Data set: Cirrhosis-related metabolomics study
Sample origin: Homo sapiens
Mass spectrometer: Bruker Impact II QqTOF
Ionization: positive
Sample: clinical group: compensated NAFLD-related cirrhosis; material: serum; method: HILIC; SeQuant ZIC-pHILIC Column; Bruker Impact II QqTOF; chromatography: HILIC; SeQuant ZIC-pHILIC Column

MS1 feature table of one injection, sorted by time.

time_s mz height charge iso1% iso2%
254 134.065 2.1e4 1 11 -
254 243.141 7.3e3 - - -
254 128.075 5.6e3 - - -
254 151.092 5.3e3 - - -
254 133.057 2.9e3 - - -
254 784.591 2.7e3 - - -
257 155.087 1.4e4 - - -
257 758.578 7.2e3 1 41 -
257 760.591 3.3e3 1 39 -
257 446.267 3.0e3 - - -
257 782.575 3.0e3 - - -
257 237.139 2.7e3 - - -
260 703.583 9.7e3 1 46 -
260 402.241 4.9e3 - - -
263 524.378 3.3e5 1 25 5
263 544.347 3.0e4 1 36 -
263 546.362 1.7e4 1 33 -
263 568.348 1.3e4 - - -
263 548.375 3.7e3 - - -
266 522.362 1.1e5 1 28 -
266 520.347 6.9e4 1 33 -
266 510.362 1.7e4 1 27 6
266 480.352 9.4e3 1 27 -
266 1003.711 4.8e3 1 54 -
269 496.347 1.0e6 1 25 4
269 991.682 1.7e5 1 55 17
269 989.666 7.7e3 1 63 -
272 494.331 1.7e4 1 36 -
272 482.332 8.8e3 1 30 6
272 482.367 8.0e3 - - -
272 508.383 7.0e3 1 34 -
272 977.668 4.2e3 1 56 25
275 977.682 4.1e3 1 58 26
275 358.214 3.6e3 1 24 -
280 123.060 8.6e3 1 11 -
280 314.188 4.0e3 - - -
280 963.652 3.3e3 1 57 19
289 171.107 8.2e3 1 12 -
289 206.145 4.9e3 1 14 -
289 185.086 4.8e3 - - -
